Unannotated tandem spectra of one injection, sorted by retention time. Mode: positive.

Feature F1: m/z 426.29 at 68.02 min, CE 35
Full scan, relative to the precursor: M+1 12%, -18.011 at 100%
m/z	Intensity %
408.4709	100
366.0451	48
325.3297	36
407.4088	33
382.2328	31
409.1952	31
249.0046	30
402.4001	29
181.1334	26
333.3906	21
227.2080	20
141.0031	19
360.2051	19
362.9866	17
265.2119	17
241.1306	16
390.1940	16
347.3103	14
293.9180	14
395.3364	13
338.8845	12
351.0093	11

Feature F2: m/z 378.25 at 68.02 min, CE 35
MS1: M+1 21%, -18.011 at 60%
m/z	Intensity %
360.1000	100
361.0294	96
289.1573	29
126.9224	25
132.8978	15
165.0882	14
167.1436	13
173.1224	12
206.0421	11
168.8653	11
119.0009	11
347.7621	11
309.1477	10
153.0438	9
231.1501	7
128.8445	7
238.7361	7
248.0234	6
232.2033	6
348.3737	6
346.7443	6
333.2308	6

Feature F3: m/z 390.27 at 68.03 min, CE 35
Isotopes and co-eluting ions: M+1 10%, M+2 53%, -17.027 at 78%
m/z	Intensity %
341.3092	100
355.2229	85
359.1258	55
345.3399	20
319.1596	20
265.1022	18
373.4324	18
372.2654	18
298.2513	14
152.8340	9
285.1258	9
307.2858	8
360.8769	8
363.8650	7
267.2078	7
143.0962	6
279.3495	6
309.3659	4

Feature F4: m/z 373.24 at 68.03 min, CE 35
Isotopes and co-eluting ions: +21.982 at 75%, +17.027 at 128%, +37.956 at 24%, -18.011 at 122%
m/z	Intensity %
355.1114	100
317.2843	17
327.1986	9
330.2737	6
339.0149	6
257.3030	6
336.9504	6
281.2065	4

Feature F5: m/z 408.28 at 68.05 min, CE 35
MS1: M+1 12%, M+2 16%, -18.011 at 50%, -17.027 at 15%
m/z	Intensity %
391.3788	100
337.1383	84
390.3300	54
372.6997	44
358.2638	40
332.3000	31
359.1409	30
273.2635	19
188.0068	17
355.2810	16
377.3103	16
297.6823	14
168.8629	14
243.1476	14
342.9435	14
344.4063	12
202.9801	11
208.7569	11
279.1523	9
265.3104	8
339.0135	8
386.4666	7

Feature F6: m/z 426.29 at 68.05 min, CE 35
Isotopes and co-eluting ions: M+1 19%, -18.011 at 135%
m/z	Intensity %
408.2658	100
391.1748	35
321.2174	18
377.3144	13
169.9385	13
384.7530	12
310.3324	11
334.9162	9
295.9905	7
225.2220	7
222.8937	7
382.3297	6
245.0970	6
295.0824	6
338.0357	6
171.1898	5
304.2033	5
339.4025	5
303.1929	5
229.2704	4

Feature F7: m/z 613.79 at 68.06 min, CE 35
m/z	Intensity %
595.1731	100
596.2747	48
353.2103	45
604.8510	42
514.9417	32
553.6202	31
582.2184	26
339.1345	26
415.4201	24
539.6091	23
449.3631	18
564.4005	17
520.2991	15
467.2844	14
552.5480	14
543.8968	13
567.9825	13
559.2905	11
549.7620	11
425.3790	10
379.6934	10
492.1992	9

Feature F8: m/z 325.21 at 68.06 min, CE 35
m/z	Intensity %
269.2262	100
307.1456	21

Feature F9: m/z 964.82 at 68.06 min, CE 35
m/z	Intensity %
900.8829	100
633.4867	35
846.6125	33
935.5109	32
887.3301	27
721.5679	17
719.5362	15
803.7575	14
947.5994	10
368.7267	9
456.1831	9
865.8282	8
402.1407	5
496.2105	5

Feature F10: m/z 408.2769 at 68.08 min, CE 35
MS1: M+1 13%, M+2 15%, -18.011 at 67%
m/z	Intensity %
390.2423	100
391.1406	100
341.2121	60
359.2071	47
201.2261	36
333.3554	36
191.2104	27
295.1324	24
292.8172	23
323.4009	23
373.3038	20
308.2920	20
275.8072	19
140.1648	19
163.0637	18
350.2030	17
227.1324	16
372.4549	14
380.3956	14
288.1480	12
321.2068	12
277.2039	12

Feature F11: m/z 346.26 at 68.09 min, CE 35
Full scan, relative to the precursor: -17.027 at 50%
m/z	Intensity %
328.1667	100
329.1812	71
275.2103	54
314.9588	39
237.1049	22
311.0820	19
269.2228	18
278.7925	15
181.2339	14
223.1141	12
231.2311	11
326.1060	11
257.0643	9
178.8895	9
140.9922	8
203.0570	8
233.0464	7
240.8784	7
204.0858	6
219.1672	6
207.0725	6
310.3358	4

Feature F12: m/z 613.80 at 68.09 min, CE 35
m/z	Intensity %
604.9558	100
566.4894	56
524.5861	50
497.2626	37
339.2738	37
470.9979	33
465.4137	25
553.3947	18
596.9937	17
411.3575	17
555.3094	15
577.4457	14
513.2812	13
361.7606	12
569.4096	12
365.3160	11
493.1521	11
466.9694	10
581.8613	9

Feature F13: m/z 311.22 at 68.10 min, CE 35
m/z	Intensity %
293.1741	100
275.2951	15
247.1838	5

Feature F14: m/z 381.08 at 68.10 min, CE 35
m/z	Intensity %
363.3371	100
307.2116	30
265.2206	23
339.9943	23
292.9259	20
279.3434	17
130.9815	16
220.8255	15
276.9269	15
362.3132	14
216.8839	13
321.0394	12
295.3321	12
331.3385	12
180.2087	10
351.2746	9
294.6788	9
333.3088	8
313.3902	7
346.1375	6
209.1454	6
323.1892	5

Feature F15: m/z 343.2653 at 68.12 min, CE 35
m/z	Intensity %
325.2316	100

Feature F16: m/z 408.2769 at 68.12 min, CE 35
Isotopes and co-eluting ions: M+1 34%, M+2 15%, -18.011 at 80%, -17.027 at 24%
m/z	Intensity %
390.4028	100
391.2044	48
341.2969	32
372.9599	22
218.0879	21
365.7747	19
295.2681	16
265.2795	15
359.3949	14
153.1082	14
367.2158	11
345.0623	10
287.9210	10
218.8207	9
151.0047	8
332.3239	8
141.0786	7
304.3419	6
165.1414	6
355.0728	5
285.8864	5
221.9977	4

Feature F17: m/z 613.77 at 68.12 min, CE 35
m/z	Intensity %
497.7578	100
591.4348	49
567.2239	43
397.2746	34
504.7414	29
558.0932	28
552.7615	25
285.3077	23
223.2759	23
525.9719	22
576.4359	20
321.6909	18
598.6720	17
580.1345	17
559.1033	16
451.0865	15
551.5424	14
566.4731	13
471.5243	13
578.3098	13
553.5511	12
383.2344	11

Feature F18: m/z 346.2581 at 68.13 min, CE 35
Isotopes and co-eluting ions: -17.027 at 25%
m/z	Intensity %
293.1790	100
275.0926	66
297.0501	48
329.2806	47
314.9691	45
208.7741	39
333.2886	33
311.0117	32
305.0125	27
300.1401	26
309.2355	26
209.8914	24
234.2925	23
241.0206	23
223.0574	21
247.2293	19
112.9904	18
235.2751	17
272.2399	17
287.0941	17
269.1434	17
283.1230	16

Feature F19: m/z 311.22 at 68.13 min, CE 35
m/z	Intensity %
293.1951	100
275.1681	10

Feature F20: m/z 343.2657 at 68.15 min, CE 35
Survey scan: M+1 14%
m/z	Intensity %
325.2356	100
307.2630	4

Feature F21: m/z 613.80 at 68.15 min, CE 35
m/z	Intensity %
492.0706	100
523.2198	48
595.1440	43
511.1022	36
596.4960	35
567.0475	32
469.8257	31
572.1509	31
595.8572	25
481.3203	23
435.3094	21
418.3340	18
307.1300	17
487.1558	16
397.3818	15
336.9770	8
253.2639	8
414.3986	8

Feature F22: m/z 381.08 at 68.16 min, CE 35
m/z	Intensity %
363.2890	100
237.1280	20
362.3285	11
281.3313	10
156.9656	9
167.1625	8
221.9254	7
323.3427	7
304.7248	5
230.9561	4

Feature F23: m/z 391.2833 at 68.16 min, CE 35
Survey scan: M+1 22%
m/z	Intensity %
150.1633	100
149.1132	95
375.1059	73
241.1138	66
135.1616	64
168.1101	61
173.1810	51
360.7597	34
211.0702	29
167.1467	27
334.2838	26
261.8235	24
183.1490	24
343.0340	20
326.8506	20
199.1900	15
141.1307	15
279.2462	11

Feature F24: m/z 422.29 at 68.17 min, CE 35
m/z	Intensity %
404.3058	100
337.2747	93
391.2776	68
372.7668	40
253.3175	40
319.1398	39
257.1236	34
297.1552	28
386.6689	22
208.1615	22
369.0551	21
339.0264	20
238.2188	20
276.8178	17
268.9527	16
299.3133	15
172.9391	14
203.1855	12
169.1609	12
311.2210	11
240.9715	11
243.0184	10

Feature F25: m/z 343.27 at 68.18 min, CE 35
m/z	Intensity %
325.2361	100

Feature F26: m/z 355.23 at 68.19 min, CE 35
m/z	Intensity %
337.2542	100
313.9332	30
243.1224	5

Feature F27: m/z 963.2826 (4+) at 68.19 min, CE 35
m/z	Intensity %
1997.6573	100
1998.4514	92
1880.3507	23
1963.3158	22
1989.8507	15
1974.5126	15
1958.4036	15
1976.4974	14
1896.2498	13
1885.5203	12
933.9299	10
1955.8866	10
1947.6927	10
1207.1951	10
1921.7010	10
1979.6649	10
1924.8531	9
1978.8489	9
1965.0094	8
1036.9531	7
1873.7294	7
1981.9757	6

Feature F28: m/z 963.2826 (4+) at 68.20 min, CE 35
m/z	Intensity %
1981.0936	100
1991.9965	45
1994.0544	13
1994.8580	12
1908.5188	10
1942.5245	8
1986.6566	7
1984.5707	7
1990.1798	6
1954.2449	5
1973.9220	4
1999.2639	4
1997.4894	4

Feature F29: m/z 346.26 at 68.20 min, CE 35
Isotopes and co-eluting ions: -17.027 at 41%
m/z	Intensity %
310.3636	100
329.1899	59
293.2856	47
327.8216	36
239.0769	33
275.2265	29
296.9997	26
304.7953	23
311.1361	22
279.0663	22
265.1478	18
286.2495	16
178.7970	15
176.8430	15
249.2339	15
109.0965	13
211.2523	13
169.1673	10
224.9055	10
256.8545	8
183.0546	8
241.1508	8

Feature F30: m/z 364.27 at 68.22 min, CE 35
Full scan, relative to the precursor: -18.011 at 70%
m/z	Intensity %
346.9178	100
287.2036	16
340.9568	15
274.9080	14
271.2587	12
305.0340	10
237.1243	8
203.2265	5
145.1099	5

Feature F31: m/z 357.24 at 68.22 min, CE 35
m/z	Intensity %
339.2759	100
321.3250	11

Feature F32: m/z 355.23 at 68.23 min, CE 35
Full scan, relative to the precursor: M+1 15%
m/z	Intensity %
337.1836	100
313.9818	19
251.2834	12
255.2775	7
197.1371	6
239.0514	6
223.1803	6
301.3603	6
309.3192	5
205.1740	4
324.9811	4

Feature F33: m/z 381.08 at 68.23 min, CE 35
m/z	Intensity %
363.2737	100
362.4393	72
372.3632	32
339.7061	25
283.0096	24
321.1904	19
281.2185	18
305.9395	16
211.2238	15
353.3217	15
219.2791	14
237.1178	13
322.2380	11
371.7304	10
323.0693	10
254.9741	7
338.9336	7
334.8273	6
193.0527	6
207.2129	5
232.9863	5
222.1318	5

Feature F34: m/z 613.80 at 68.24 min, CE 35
m/z	Intensity %
595.3734	100
553.5551	68
525.3223	50
429.3105	24
522.2142	22
379.2759	21
273.1922	19
200.9753	16
349.3235	15
554.4424	14
368.6926	13
463.3636	13
327.3676	10
575.2809	9
530.8980	9

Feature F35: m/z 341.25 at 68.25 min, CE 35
m/z	Intensity %
146.9983	100
148.8569	70
305.3395	68
241.2321	51
179.2217	44
169.0293	44
242.9499	44
223.2402	37
259.2800	36
324.3353	34
161.0353	33
195.9506	30
278.9913	28
134.9752	26
238.8342	26
190.8632	25
176.8774	25
244.9459	22
253.2022	21
255.2271	19
120.9858	18
263.2131	18

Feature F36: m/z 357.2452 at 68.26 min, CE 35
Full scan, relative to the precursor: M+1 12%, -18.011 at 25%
m/z	Intensity %
339.3552	100

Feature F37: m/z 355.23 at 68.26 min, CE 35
m/z	Intensity %
337.2519	100
313.6890	16
338.2709	5
229.2096	5
318.9792	4

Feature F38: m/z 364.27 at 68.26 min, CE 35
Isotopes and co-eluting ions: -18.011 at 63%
m/z	Intensity %
346.8298	100
305.1892	97
345.7535	54
286.7080	29
251.1648	22
305.8557	21
287.3085	20
142.9699	18
295.3472	17
336.0244	16
198.9704	15
354.9114	13
247.2444	11
240.8980	10
283.0913	9
168.9492	9
333.3245	8
221.2506	7
328.9631	7
317.8500	6
269.9872	5
328.0827	5

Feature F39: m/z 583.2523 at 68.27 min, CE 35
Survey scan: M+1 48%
m/z	Intensity %
297.1895	100
565.1517	36
299.0682	14
540.5431	12
523.4872	7
430.4318	6
506.7240	6
210.2636	6
238.1251	5

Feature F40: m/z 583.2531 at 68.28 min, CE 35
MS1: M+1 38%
m/z	Intensity %
297.2977	100
565.3967	20
523.5031	14
480.6951	14
539.5248	13
566.5035	11
556.6614	9
567.1693	6
540.3672	6
476.0952	6
492.4709	5
448.5150	5
462.5570	5

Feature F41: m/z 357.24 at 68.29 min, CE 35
m/z	Intensity %
339.2745	100
321.2654	6

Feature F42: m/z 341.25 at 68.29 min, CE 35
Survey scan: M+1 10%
m/z	Intensity %
323.3321	100
295.1543	5
175.1289	5
120.8951	4

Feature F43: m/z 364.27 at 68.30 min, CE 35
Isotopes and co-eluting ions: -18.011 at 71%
m/z	Intensity %
346.7049	100
305.1069	81
347.3482	38
328.7415	23
202.8238	16
333.0011	13
318.1478	11
287.1780	10
300.7476	10
212.0877	9
257.0646	8
133.0577	7
111.1162	7
113.0841	6
315.3678	6
288.2651	5

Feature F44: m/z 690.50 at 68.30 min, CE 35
m/z	Intensity %
663.3070	100
653.6864	82
654.4572	63
502.3158	44
545.5262	42
437.1616	38
487.7328	31
636.2631	28
644.3980	28
655.4184	25
481.5626	20
591.9167	18
587.6576	17

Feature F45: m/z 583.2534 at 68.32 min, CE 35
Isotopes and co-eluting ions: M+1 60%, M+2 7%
m/z	Intensity %
297.1416	100
566.3939	29
565.3577	16
519.8337	7
251.3088	7
299.2665	6
523.4334	5
539.5477	5
509.4425	5
555.4975	4
479.3403	4

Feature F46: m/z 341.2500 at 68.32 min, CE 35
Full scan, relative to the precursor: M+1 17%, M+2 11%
m/z	Intensity %
323.3638	100
259.0774	11
313.1878	6
328.1331	6
157.0211	5
305.1005	5
266.9950	4
247.2280	4
283.2131	4

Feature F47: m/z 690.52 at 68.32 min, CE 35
m/z	Intensity %
629.1742	100
643.7686	81
250.8282	67
393.2577	64
625.0451	61
557.4793	37
397.3454	36

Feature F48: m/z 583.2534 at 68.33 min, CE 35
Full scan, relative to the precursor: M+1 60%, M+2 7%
m/z	Intensity %
297.1534	100
298.2507	27
565.5201	23
566.4276	20
540.4141	12
510.3214	12
269.3073	11
539.3005	8
567.0931	6
299.3707	5

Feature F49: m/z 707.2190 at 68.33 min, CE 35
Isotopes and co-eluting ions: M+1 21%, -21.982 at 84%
m/z	Intensity %
365.2389	100
702.7734	16
305.1583	10
600.3629	9
483.1334	5
669.4886	4

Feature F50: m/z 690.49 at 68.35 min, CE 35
m/z	Intensity %
654.0273	100
654.6578	51
673.5677	45
571.1945	37
657.3395	27
553.1349	13
627.0943	10

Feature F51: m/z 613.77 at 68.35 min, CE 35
m/z	Intensity %
581.3856	100
582.4028	62
559.7613	62
596.0303	53
484.1243	50
516.0662	44
517.7764	36
483.3193	35
429.4418	34
567.3658	33
415.3737	32
342.1971	31
578.6446	25
537.1485	19
389.1550	17

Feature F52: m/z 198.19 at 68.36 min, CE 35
m/z	Intensity %
96.9894	100
120.9072	89
110.9972	48
99.9865	38
125.0393	35
95.0596	32
93.0646	31
152.0658	31
107.0474	28
153.1378	28
156.1828	23
124.0064	19
71.9223	19
68.8840	18
123.0638	18
180.2207	17
138.1073	17
113.9140	15
79.0297	15
80.9473	15
141.9802	14
185.8636	13

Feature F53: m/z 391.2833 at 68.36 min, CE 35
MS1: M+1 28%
m/z	Intensity %
343.1422	100
261.2037	90
374.2904	74
150.0411	72
149.0598	56
278.9668	40
161.0851	38
167.0350	34
280.0457	30
356.7069	29
375.3783	25
264.1167	23
199.1983	23
382.6912	21
357.3462	20
195.1511	17
205.1015	15
347.9733	15
324.9769	13
130.9914	13
302.3448	12
354.2892	12

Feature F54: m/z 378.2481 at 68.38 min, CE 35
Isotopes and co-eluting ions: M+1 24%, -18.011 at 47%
m/z	Intensity %
360.3795	100
342.9931	47
342.0801	42
361.2675	35
231.2292	31
288.9886	21
233.1961	15
237.1898	14
187.0620	14
241.0387	12
266.0120	10
291.2892	9
191.0047	8
168.0661	8
277.2072	7
337.2624	7
225.8233	7
146.9552	7
159.9599	7
123.1660	7
194.9483	6
177.0952	6

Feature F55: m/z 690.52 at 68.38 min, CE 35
m/z	Intensity %
668.5748	100
608.1486	85
556.3978	67
654.4971	65
584.8938	57
655.2128	52
658.2751	36
600.5978	36
430.7034	34
672.0555	31
673.2225	30
475.3103	19
647.2826	16
389.3895	16
543.1379	15
527.9738	9
603.0037	8

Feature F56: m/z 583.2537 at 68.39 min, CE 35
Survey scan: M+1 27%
m/z	Intensity %
297.1549	100
565.3928	29
298.2650	14
566.3881	12
299.3736	8
539.3937	6
269.1263	6

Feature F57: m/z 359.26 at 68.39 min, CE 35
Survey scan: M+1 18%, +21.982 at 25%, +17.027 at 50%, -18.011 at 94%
m/z	Intensity %
341.2920	100
323.2696	23
251.2224	11
310.0752	7
314.7782	5

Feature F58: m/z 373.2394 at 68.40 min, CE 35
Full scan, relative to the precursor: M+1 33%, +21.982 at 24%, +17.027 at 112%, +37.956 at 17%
m/z	Intensity %
355.2642	100
337.3265	16
317.1295	11
279.2975	6
341.3127	5
356.0821	5
309.2833	5
281.2928	4

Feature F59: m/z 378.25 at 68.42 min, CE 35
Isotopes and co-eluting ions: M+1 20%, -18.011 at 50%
m/z	Intensity %
360.3770	100
141.1360	90
359.3596	87
343.1507	68
289.1665	65
181.1322	56
361.1089	55
164.9210	51
264.1915	45
210.9769	41
324.2178	38
332.8039	26
166.9540	26
288.1998	22
325.0945	21
307.3763	19
187.0918	19
351.6830	19
137.0009	16
207.1654	15
148.9009	15
292.1731	14

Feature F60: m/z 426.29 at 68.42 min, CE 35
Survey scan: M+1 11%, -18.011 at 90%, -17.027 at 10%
m/z	Intensity %
373.2462	100
391.1298	49
417.7613	36
408.2176	35
381.4157	34
405.9144	27
366.8020	22
283.3215	16
310.0724	16
409.3474	15
181.0281	14
263.2449	13
416.8069	11
209.0582	10
164.8933	9
236.9310	9
377.1030	8
217.9298	5
284.7002	5

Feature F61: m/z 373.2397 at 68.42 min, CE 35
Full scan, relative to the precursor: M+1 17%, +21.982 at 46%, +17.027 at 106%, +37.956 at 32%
m/z	Intensity %
355.2995	100
317.3615	10
345.0950	6
259.1878	5
333.3038	5
281.1593	5
229.2588	5

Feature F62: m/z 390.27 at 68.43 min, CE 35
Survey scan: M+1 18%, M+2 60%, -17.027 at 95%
m/z	Intensity %
341.1971	100
355.3537	49
372.4039	35
373.1546	22
291.1428	15
359.1599	9
229.0262	8
152.9175	7
235.2815	6
323.1598	6
202.0397	6
337.3213	5
381.4461	5
261.2287	5
171.0085	4
164.9915	4
123.0650	4

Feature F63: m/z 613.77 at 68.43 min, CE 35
m/z	Intensity %
567.3740	100
543.9327	61
578.4815	45
509.0262	38
512.9698	35
533.2661	34
586.2204	31
300.8714	31
492.2569	25
471.2598	23
575.4449	20
594.9540	16

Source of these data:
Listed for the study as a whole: food metagenome, blank sample
MS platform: LTQ-FT (Thermo Fisher Scientific)
Sample: food: Yogurt; organism: food metagenome
Data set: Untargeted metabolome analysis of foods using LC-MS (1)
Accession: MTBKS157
